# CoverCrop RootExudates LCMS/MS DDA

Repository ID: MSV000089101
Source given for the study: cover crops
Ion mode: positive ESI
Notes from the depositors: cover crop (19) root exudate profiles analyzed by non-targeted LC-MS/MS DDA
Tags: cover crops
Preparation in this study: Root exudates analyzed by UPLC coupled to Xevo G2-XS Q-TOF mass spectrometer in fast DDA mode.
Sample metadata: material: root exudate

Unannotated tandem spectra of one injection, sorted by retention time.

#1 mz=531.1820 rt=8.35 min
'419.147': 100
'281.098': 58
'113.066': 58
'281.081': 44
'375.113': 37
'135.079': 35
'331.131': 28
'513.291': 20
'375.125': 20
'133.086': 17
'488.242': 16
'471.270': 16
'420.160': 15
'391.154': 15
'282.085': 15
'389.167': 13
'475.263': 12
'496.299': 12
'411.302': 12
'213.141': 11
'194.124': 11
'85.035': 11
'121.066': 11
'473.279': 11
'137.097': 10
'513.307': 10
'121.061': 10
'223.224': 10

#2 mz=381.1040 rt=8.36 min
'171.070': 100
'173.083': 62
'336.388': 58
'299.220': 56
'256.133': 54
'255.215': 50
'246.146': 47
'351.199': 45
'109.100': 44
'265.183': 43
'226.062': 42
'238.157': 41
'133.108': 38
'96.092': 37
'121.100': 37
'123.116': 37
'185.095': 37
'257.168': 37
'363.211': 37
'321.202': 36
'300.173': 34
'339.177': 34
'108.085': 33
'149.136': 33
'164.162': 33
'319.230': 33
'147.119': 32
'189.127': 32

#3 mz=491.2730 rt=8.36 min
'319.160': 100
'431.239': 64
'351.183': 64
'263.173': 56
'404.293': 48
'112.114': 45
'473.268': 44
'433.260': 44
'237.120': 43
'473.301': 41
'451.220': 40
'218.126': 40
'474.258': 34
'215.111': 34
'97.073': 33
'265.109': 33
'135.080': 32
'409.169': 30
'321.217': 30
'403.276': 29
'432.237': 28
'207.074': 26
'450.235': 26
'376.198': 25
'209.112': 25
'385.272': 24
'100.113': 23
'291.156': 23

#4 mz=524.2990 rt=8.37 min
'524.298': 100
'121.065': 81
'105.067': 51
'269.156': 39
'105.076': 38
'269.145': 32
'507.238': 31
'133.090': 27
'229.051': 27
'178.121': 25
'408.253': 23
'113.062': 23
'89.058': 22
'223.113': 21
'210.123': 20
'165.090': 18
'112.111': 17
'133.083': 17
'207.078': 17
'131.084': 16
'209.121': 16
'225.124': 16
'147.084': 15
'306.181': 14
'238.193': 14
'89.070': 13
'267.225': 13
'165.102': 13

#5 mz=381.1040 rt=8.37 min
'109.102': 100
'321.245': 79
'364.198': 75
'177.124': 73
'171.060': 69
'107.091': 69
'323.260': 62
'130.060': 54
'96.093': 51
'123.045': 46
'149.023': 45
'270.116': 45
'122.111': 44
'307.181': 42
'123.083': 41
'321.268': 40
'338.188': 38
'153.090': 38
'121.104': 36
'218.125': 36
'299.215': 35
'317.207': 35
'353.211': 34
'62.982': 32
'191.181': 32
'254.879': 32
'282.115': 32
'247.185': 29

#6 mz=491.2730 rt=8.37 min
'474.264': 100
'351.179': 91
'431.240': 82
'433.271': 75
'351.196': 71
'433.296': 65
'433.257': 62
'277.142': 56
'259.137': 54
'263.145': 53
'403.290': 51
'268.139': 47
'195.075': 45
'191.152': 45
'325.176': 42
'342.093': 42
'484.168': 42
'349.242': 41
'263.125': 39
'311.092': 39
'292.171': 38
'392.252': 38
'398.205': 38
'112.112': 37
'239.077': 37
'393.327': 36
'451.291': 36
'460.773': 36

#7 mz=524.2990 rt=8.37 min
'133.085': 100
'105.071': 81
'165.092': 68
'121.065': 57
'89.059': 32
'507.302': 32
'147.087': 30
'121.074': 28
'269.153': 24
'173.094': 23
'395.080': 22
'481.314': 21
'177.119': 19
'443.307': 18
'308.137': 17
'413.293': 17
'177.112': 16
'229.046': 16
'187.144': 16
'508.322': 15
'135.087': 15
'207.070': 15
'506.275': 14
'411.263': 14
'436.331': 14
'89.065': 14
'507.348': 14
'403.225': 14

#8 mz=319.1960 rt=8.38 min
'261.187': 100
'262.192': 16
'97.063': 11
'121.103': 11
'147.122': 9
'107.086': 8
'233.191': 7
'83.087': 7
'97.069': 7
'233.152': 7
'233.205': 5
'145.105': 5
'95.086': 5
'119.083': 5
'215.192': 4
'108.090': 4
'175.160': 4
'273.229': 4

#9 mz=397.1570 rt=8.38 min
'295.123': 100
'341.121': 99
'281.109': 90
'281.096': 89
'295.109': 82
'316.266': 72
'341.134': 64
'357.198': 63
'227.129': 32
'215.101': 28
'268.139': 24
'267.120': 23
'361.297': 20
'145.100': 20
'221.120': 20
'335.168': 19
'153.056': 19
'221.041': 19
'114.057': 18
'193.051': 18
'112.116': 17
'196.130': 17
'69.071': 17
'289.224': 17
'85.070': 17
'293.222': 17
'282.105': 16
'225.031': 16

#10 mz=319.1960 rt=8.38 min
'261.188': 100
'233.157': 14
'262.196': 13
'233.145': 9
'319.194': 8
'262.183': 8
'119.086': 8
'233.194': 7
'121.104': 7
'107.091': 6
'107.084': 6
'97.064': 6
'93.078': 6
'137.099': 6
'97.072': 6
'109.103': 5
'123.123': 5
'122.109': 5
'145.108': 5
'259.175': 5
'238.116': 4
'147.115': 4
'159.114': 4

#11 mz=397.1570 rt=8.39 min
'281.099': 100
'295.115': 82
'341.122': 80
'281.112': 37
'295.125': 35
'357.202': 30
'316.267': 28
'316.256': 25
'207.073': 22
'111.048': 21
'147.114': 20
'207.061': 18
'267.042': 17
'164.076': 16
'295.102': 16
'267.112': 16
'356.169': 15
'356.253': 15
'341.148': 14
'333.278': 13
'153.063': 13
'192.140': 13
'359.219': 13
'83.086': 13
'100.125': 13
'282.101': 13
'316.277': 13
'335.305': 13

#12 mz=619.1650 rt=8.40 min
'149.024': 100
'207.067': 96
'561.142': 22
'189.055': 17
'247.097': 12
'413.123': 11
'355.085': 10
'208.071': 8
'355.074': 8
'562.148': 7
'339.094': 5
'395.113': 5
'356.090': 4
'150.024': 4

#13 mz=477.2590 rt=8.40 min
'417.265': 100
'305.179': 97
'396.117': 76
'277.148': 69
'223.064': 68
'460.300': 68
'373.247': 64
'459.307': 64
'415.319': 60
'441.358': 57
'389.264': 56
'419.274': 56
'415.292': 55
'432.305': 55
'433.307': 54
'189.130': 52
'251.150': 50
'350.243': 50
'346.756': 49
'214.115': 46
'445.226': 46
'307.192': 43
'417.218': 43
'225.200': 40
'291.200': 40
'112.116': 39
'329.185': 38
'151.038': 38

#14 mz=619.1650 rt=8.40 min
'149.024': 100
'207.066': 96
'355.082': 17
'561.142': 17
'189.055': 15
'247.098': 13
'208.068': 8
'413.124': 8
'562.140': 7
'150.028': 6
'339.086': 6
'171.046': 6
'297.042': 4

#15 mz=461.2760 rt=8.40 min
'443.240': 100
'373.267': 88
'403.242': 67
'379.148': 53
'340.236': 51
'443.277': 51
'100.117': 46
'400.341': 40
'242.123': 34
'401.236': 34
'444.369': 34
'169.080': 33
'380.136': 33
'402.239': 31
'270.169': 30
'317.211': 29
'401.253': 29
'384.225': 28
'420.236': 28
'323.154': 28
'316.160': 27
'109.104': 27
'321.123': 27
'275.162': 26
'315.199': 26
'149.051': 26
'311.178': 26
'345.152': 26

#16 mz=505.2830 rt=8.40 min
'505.279': 100
'455.820': 5
'377.235': 5
'399.291': 5
'331.220': 4
'426.254': 4
'209.124': 4
'445.264': 4
'334.249': 4
'447.232': 3
'275.178': 3
'462.321': 3
'254.150': 3
'469.794': 3
'487.310': 3
'488.295': 3
'255.143': 3
'289.144': 3
'291.156': 3
'347.267': 3
'417.298': 3
'450.209': 3
'447.262': 3
'443.316': 3
'476.273': 3
'278.194': 2
'337.112': 2
'349.221': 2

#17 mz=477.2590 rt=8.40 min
'375.292': 100
'417.261': 86
'420.251': 83
'395.117': 82
'417.235': 81
'419.277': 79
'437.213': 74
'379.222': 70
'415.278': 69
'433.328': 63
'389.268': 62
'396.055': 62
'459.283': 61
'350.865': 60
'436.217': 57
'297.176': 50
'402.247': 49
'431.269': 48
'389.222': 48
'460.249': 45
'148.076': 42
'396.127': 41
'223.105': 40
'419.243': 40
'396.710': 39
'221.118': 38
'363.178': 38
'459.267': 37

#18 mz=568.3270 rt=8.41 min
'121.067': 100
'133.085': 76
'568.322': 71
'105.071': 61
'269.155': 59
'165.094': 35
'133.096': 30
'89.064': 26
'447.263': 23
'209.121': 18
'89.058': 18
'177.115': 15
'551.323': 13
'147.081': 11
'313.185': 10
'225.133': 10
'426.170': 9
'434.231': 9
'552.336': 9
'223.109': 8
'251.157': 8
'497.245': 8
'192.121': 8
'396.264': 8
'403.240': 7
'131.084': 7
'337.177': 7
'147.088': 7

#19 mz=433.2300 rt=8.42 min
'433.227': 100
'375.220': 43
'345.240': 17
'415.248': 13
'335.184': 11
'389.281': 10
'373.224': 9
'416.254': 9
'180.102': 9
'371.261': 8
'389.265': 8
'351.186': 8
'415.267': 8
'277.142': 7
'375.262': 7
'199.152': 7
'105.033': 6
'177.164': 6
'294.152': 6
'93.076': 6
'279.085': 6
'279.134': 6
'352.277': 6
'248.148': 6
'346.271': 6
'371.000': 5
'415.306': 5
'217.126': 5

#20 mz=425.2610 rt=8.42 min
'215.091': 100
'343.133': 25
'217.100': 9
'381.259': 7
'107.091': 6
'344.144': 6
'275.118': 5
'389.251': 5
'216.097': 4

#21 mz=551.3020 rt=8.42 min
'89.064': 100
'484.831': 90
'133.087': 88
'453.114': 84
'507.286': 77
'121.064': 75
'269.164': 67
'279.211': 65
'469.342': 63
'105.068': 62
'493.324': 62
'226.098': 61
'522.232': 56
'374.147': 53
'453.134': 53
'469.083': 52
'492.312': 52
'177.112': 50
'452.304': 47
'534.136': 47
'119.059': 46
'123.083': 42
'289.218': 42
'467.203': 42
'383.201': 40
'139.075': 39
'182.093': 39
'168.150': 37

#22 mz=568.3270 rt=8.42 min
'121.067': 100
'133.087': 78
'568.326': 55
'89.061': 51
'105.070': 44
'177.111': 35
'269.149': 29
'165.095': 28
'269.162': 25
'147.086': 25
'551.315': 23
'209.126': 23
'223.115': 20
'209.115': 19
'289.148': 18
'447.264': 18
'112.114': 17
'221.139': 17
'149.028': 14
'355.131': 14
'179.117': 14
'131.091': 13
'410.848': 12
'207.136': 11
'170.076': 11
'347.148': 11
'469.329': 11
'315.182': 10

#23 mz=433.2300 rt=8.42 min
'433.225': 100
'351.160': 68
'375.247': 46
'416.291': 37
'278.136': 34
'331.274': 32
'371.298': 29
'128.071': 28
'263.121': 28
'389.268': 27
'393.219': 27
'374.248': 26
'135.048': 24
'415.242': 24
'416.236': 23
'136.923': 23
'387.252': 22
'375.206': 22
'123.079': 21
'316.191': 21
'416.252': 21
'189.095': 21
'305.181': 21
'277.113': 20
'150.057': 20
'247.141': 20
'373.243': 20
'208.071': 19

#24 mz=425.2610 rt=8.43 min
'215.090': 100
'425.256': 26
'343.126': 19
'217.105': 17
'343.140': 14
'162.111': 13
'407.255': 9
'218.112': 8
'407.215': 8
'366.234': 8
'382.212': 7
'135.062': 6
'348.254': 6
'149.137': 6
'123.114': 5
'174.131': 5
'347.161': 5
'112.112': 5
'161.132': 5
'176.105': 5
'229.181': 5
'256.203': 5
'364.353': 5
'179.074': 5
'298.160': 5
'83.089': 5
'298.194': 5
'295.260': 5

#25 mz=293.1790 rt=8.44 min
'121.101': 100
'109.103': 94
'111.045': 75
'133.102': 60
'107.088': 59
'275.223': 54
'147.119': 49
'163.128': 47
'221.089': 42
'119.079': 41
'95.089': 41
'105.070': 39
'123.080': 35
'123.118': 35
'179.125': 33
'237.144': 32
'133.109': 30
'177.127': 27
'159.117': 26
'69.072': 25
'149.093': 25
'151.117': 25
'218.110': 25
'125.096': 25
'224.141': 24
'105.078': 23
'135.079': 23
'163.111': 23

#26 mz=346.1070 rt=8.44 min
'149.023': 100
'229.122': 56
'107.088': 39
'123.093': 39
'264.165': 33
'175.117': 31
'123.083': 31
'149.031': 27
'193.114': 27
'329.200': 24
'61.978': 23
'213.118': 23
'81.073': 22
'121.100': 21
'116.072': 21
'119.087': 20
'206.118': 19
'210.137': 19
'283.207': 19
'137.068': 18
'137.091': 18
'230.159': 18
'277.187': 18
'289.184': 18
'89.032': 17
'193.121': 17
'300.199': 17
'218.153': 16

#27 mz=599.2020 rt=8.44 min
'311.127': 100
'117.091': 15
'175.134': 9
'312.129': 9
'59.051': 5

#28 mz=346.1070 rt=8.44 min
'149.023': 100
'201.139': 56
'137.101': 45
'133.105': 44
'111.087': 37
'107.088': 31
'145.107': 30
'213.166': 30
'305.209': 30
'135.083': 28
'219.151': 28
'255.114': 26
'264.157': 24
'149.133': 24
'265.104': 24
'162.972': 22
'123.043': 21
'136.060': 21
'262.066': 20
'95.081': 19
'291.126': 19
'263.108': 18
'246.123': 18
'123.117': 17
'197.193': 16
'233.157': 16
'69.072': 15
'187.148': 15

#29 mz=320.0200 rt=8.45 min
'111.068': 100
'193.147': 81
'110.059': 27
'110.067': 11
'194.148': 6
'95.088': 5
'263.194': 5
'112.076': 4

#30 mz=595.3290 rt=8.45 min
'121.066': 100
'105.069': 78
'133.085': 63
'269.153': 41
'225.130': 39
'105.075': 37
'89.063': 35
'251.147': 30
'147.090': 28
'356.200': 26
'165.093': 24
'147.082': 23
'87.044': 22
'554.262': 22
'579.261': 22
'324.174': 22
'560.399': 22
'131.083': 21
'89.055': 21
'119.049': 21
'132.096': 20
'223.146': 20
'442.181': 19
'466.657': 18
'177.109': 18
'209.125': 17
'149.096': 17
'462.262': 16

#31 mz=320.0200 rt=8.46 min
'111.069': 100
'193.147': 69
'110.060': 24
'262.195': 10
'121.103': 7
'262.185': 4

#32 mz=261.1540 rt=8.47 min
'97.066': 100
'105.071': 68
'69.072': 39
'109.103': 39
'131.085': 32
'79.062': 28
'173.140': 21
'229.092': 20
'220.110': 20
'135.126': 20
'95.083': 20
'125.098': 20
'107.088': 20
'246.126': 19
'205.086': 19
'135.119': 18
'91.054': 17
'146.105': 16
'145.098': 16
'133.111': 16
'208.797': 15
'59.052': 14
'135.087': 14
'103.059': 14
'104.060': 14
'163.077': 13
'67.055': 12
'96.022': 12

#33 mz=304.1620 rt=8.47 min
'141.028': 100
'176.144': 40
'288.095': 38
'121.097': 34
'161.104': 34
'223.192': 34
'91.055': 33
'85.063': 31
'79.058': 30
'149.112': 29
'163.138': 28
'107.084': 28
'286.262': 27
'222.136': 27
'161.125': 24
'105.034': 24
'111.124': 23
'179.101': 23
'95.052': 22
'136.055': 22
'173.138': 21
'122.068': 20
'286.184': 20
'129.075': 20
'135.082': 20
'248.126': 20
'192.145': 19
'105.072': 18

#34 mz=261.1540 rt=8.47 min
'69.070': 100
'97.065': 84
'125.096': 58
'121.104': 54
'105.069': 52
'107.083': 48
'135.115': 45
'137.095': 42
'95.084': 39
'247.145': 38
'179.040': 36
'232.120': 36
'229.093': 33
'204.087': 24
'219.171': 22
'173.137': 21
'109.103': 21
'105.076': 20
'144.085': 20
'123.118': 20
'93.067': 20
'163.077': 19
'163.085': 18
'163.125': 18
'244.143': 18
'117.076': 17
'108.096': 17
'243.171': 17

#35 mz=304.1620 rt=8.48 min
'155.094': 100
'107.090': 100
'95.086': 69
'286.185': 68
'173.131': 63
'222.157': 62
'304.164': 61
'145.100': 56
'205.107': 56
'204.139': 51
'161.096': 49
'286.213': 47
'133.108': 47
'286.175': 41
'244.173': 36
'119.088': 34
'188.154': 33
'196.106': 33
'123.080': 32
'263.145': 32
'179.100': 32
'177.132': 32
'245.149': 32
'248.158': 32
'203.086': 30
'134.097': 29
'158.106': 29
'161.120': 29

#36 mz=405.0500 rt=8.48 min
'326.875': 100
'345.199': 75
'387.260': 70
'119.088': 61
'109.100': 57
'388.231': 51
'387.226': 50
'305.117': 47
'341.249': 47
'387.207': 44
'177.136': 42
'151.118': 42
'136.922': 41
'215.122': 39
'161.097': 38
'287.140': 38
'185.131': 34
'123.084': 34
'161.137': 32
'233.159': 32
'233.192': 32
'359.248': 32
'277.148': 31
'345.222': 30
'201.087': 29
'294.210': 29
'203.151': 28
'265.133': 28

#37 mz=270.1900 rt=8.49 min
'185.125': 100
'270.191': 82
'185.115': 76
'254.117': 44
'239.092': 41
'213.152': 35
'184.113': 34
'199.145': 31
'198.124': 25
'145.102': 25
'170.110': 24
'187.112': 24
'168.100': 21
'133.101': 21
'252.174': 19
'186.139': 18
'186.125': 17
'115.055': 16
'203.152': 16
'211.113': 16
'254.201': 15
'94.068': 15
'170.098': 14
'225.071': 14
'201.124': 14
'236.156': 14
'241.186': 13
'198.132': 13

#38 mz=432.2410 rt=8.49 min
'305.114': 100
'415.243': 64
'387.247': 52
'81.075': 47
'134.098': 44
'305.101': 44
'303.204': 39
'181.132': 38
'140.916': 36
'151.083': 36
'372.288': 35
'147.105': 34
'235.132': 34
'306.157': 34
'375.218': 33
'277.195': 31
'350.265': 31
'415.315': 29
'414.317': 29
'149.024': 27
'89.055': 26
'309.105': 26
'386.267': 25
'391.266': 25
'375.231': 24
'192.143': 23
'206.133': 23
'371.272': 23

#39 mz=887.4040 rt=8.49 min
'887.397': 100
'599.266': 55
'600.271': 9
'804.010': 4
'311.116': 3
'371.220': 3
'290.095': 3
'879.435': 3
'298.214': 3
'385.715': 3
'870.472': 2
'777.377': 2

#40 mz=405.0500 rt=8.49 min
'123.082': 100
'139.086': 75
'359.303': 73
'123.115': 53
'318.248': 51
'233.078': 48
'364.233': 47
'387.263': 47
'178.954': 45
'221.140': 45
'305.182': 44
'347.195': 43
'125.095': 43
'176.111': 42
'153.059': 41
'343.266': 40
'95.051': 39
'359.265': 39
'383.191': 39
'387.210': 38
'105.075': 37
'136.114': 37
'109.066': 36
'136.919': 36
'223.100': 35
'142.132': 34
'147.118': 34
'239.149': 34

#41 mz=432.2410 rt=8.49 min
'305.110': 100
'140.918': 78
'432.240': 77
'389.266': 49
'375.224': 36
'251.124': 35
'112.112': 33
'261.149': 30
'237.127': 30
'106.068': 29
'137.137': 29
'309.101': 27
'275.088': 26
'89.060': 26
'391.215': 26
'271.181': 25
'159.045': 24
'88.025': 23
'177.128': 21
'322.204': 21
'136.926': 21
'396.319': 21
'130.054': 20
'289.192': 20
'345.236': 20
'391.198': 20
'87.056': 20
'189.047': 20

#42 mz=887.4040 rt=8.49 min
'887.400': 100
'599.264': 51
'600.268': 18
'599.286': 14
'311.127': 8
'622.310': 4
'413.119': 3
'265.113': 2
'547.774': 2

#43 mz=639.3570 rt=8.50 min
'599.264': 100
'311.127': 66
'639.365': 28
'121.066': 14
'133.084': 10
'131.090': 8
'320.167': 7
'269.149': 7
'105.075': 7
'147.084': 6
'252.159': 6
'177.115': 6
'507.306': 6
'316.159': 5
'506.777': 5
'327.109': 5
'223.117': 5
'89.060': 4
'109.104': 4

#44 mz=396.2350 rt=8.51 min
'167.107': 100
'294.207': 86
'212.123': 62
'212.134': 41
'123.120': 39
'109.102': 28
'100.111': 25
'93.067': 24
'165.093': 23
'379.201': 22
'379.237': 20
'129.074': 19
'352.309': 19
'176.146': 18
'229.159': 18
'211.147': 17
'236.204': 17
'356.211': 16
'149.131': 16
'165.126': 16
'109.108': 15
'105.069': 15
'147.125': 15
'166.115': 14
'185.145': 14
'194.122': 14
'215.107': 13
'281.191': 13

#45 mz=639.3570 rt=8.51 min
'599.263': 100
'311.129': 89
'121.070': 28
'133.090': 26
'149.104': 21
'311.114': 16
'181.969': 15
'105.068': 15
'89.058': 10
'166.096': 10
'267.178': 10
'540.277': 10
'351.210': 9
'600.266': 9
'147.089': 9
'303.196': 8
'121.061': 7
'621.331': 7
'118.094': 7
'351.168': 7
'609.365': 7
'243.228': 6
'123.078': 6
'223.114': 6
'131.072': 6
'269.152': 6
'177.110': 6
'261.925': 6

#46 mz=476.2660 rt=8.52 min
'415.288': 100
'254.176': 80
'84.083': 78
'342.151': 46
'354.758': 41
'99.083': 40
'137.096': 38
'417.226': 37
'294.161': 36
'253.147': 36
'170.091': 34
'342.291': 32
'459.249': 31
'322.135': 29
'327.167': 28
'416.242': 28
'376.175': 26
'233.144': 25
'266.243': 25
'304.266': 25
'289.179': 24
'189.130': 24
'389.296': 24
'435.255': 24
'188.077': 23
'460.194': 23
'100.115': 22
'123.080': 22

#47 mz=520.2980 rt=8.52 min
'503.333': 100
'372.694': 71
'338.324': 69
'149.058': 68
'183.092': 64
'460.249': 63
'421.182': 52
'110.062': 51
'308.199': 49
'245.163': 48
'479.198': 48
'502.293': 48
'255.019': 47
'262.198': 46
'504.361': 46
'391.164': 42
'420.278': 42
'478.388': 42
'391.669': 41
'123.085': 40
'89.060': 39
'485.365': 39
'503.200': 39
'430.240': 38
'462.189': 38
'293.173': 36
'379.260': 35
'503.272': 34

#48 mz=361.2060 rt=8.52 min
'137.135': 100
'263.144': 98
'188.034': 96
'219.140': 95
'303.199': 88
'288.247': 87
'180.077': 83
'220.113': 78
'234.145': 73
'151.073': 68
'278.103': 64
'239.009': 57
'339.168': 57
'168.094': 55
'224.129': 55
'179.150': 54
'161.096': 50
'265.073': 50
'116.051': 48
'187.148': 47
'260.130': 47
'262.176': 47
'163.107': 46
'121.102': 45
'233.199': 45
'163.071': 43
'244.127': 43
'57.034': 42

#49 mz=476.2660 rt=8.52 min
'459.281': 100
'417.267': 68
'415.325': 36
'415.283': 36
'270.207': 28
'253.151': 26
'459.246': 25
'369.246': 24
'445.777': 24
'289.173': 23
'389.317': 19
'119.089': 19
'265.103': 19
'417.222': 19
'203.140': 18
'248.133': 18
'112.082': 18
'419.288': 18
'306.180': 17
'135.082': 17
'242.085': 16
'430.253': 16
'431.315': 16
'369.171': 16
'354.080': 16
'207.098': 15
'311.136': 15
'355.219': 15

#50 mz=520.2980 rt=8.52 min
'286.148': 100
'353.129': 90
'82.080': 86
'206.093': 84
'401.162': 83
'373.253': 82
'349.241': 69
'223.093': 67
'461.253': 66
'461.297': 62
'446.241': 58
'204.107': 57
'433.236': 53
'211.140': 52
'503.281': 51
'419.319': 50
'353.233': 49
'422.271': 47
'94.072': 45
'131.087': 45
'307.121': 45
'123.089': 44
'415.163': 44
'431.315': 44
'203.152': 43
'462.295': 43
'477.310': 43
'485.219': 43

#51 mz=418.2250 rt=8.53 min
'203.105': 100
'277.142': 80
'263.128': 64
'203.113': 53
'277.152': 45
'401.258': 43
'331.260': 33
'105.076': 30
'105.070': 23
'357.287': 22
'356.665': 21
'135.085': 20
'360.229': 19
'361.229': 18
'359.224': 18
'257.240': 18
'235.139': 17
'203.145': 16
'264.132': 16
'281.175': 16
'208.070': 15
'225.140': 15
'231.106': 15
'235.127': 15
'251.137': 15
'109.100': 13
'182.125': 13
'317.251': 13
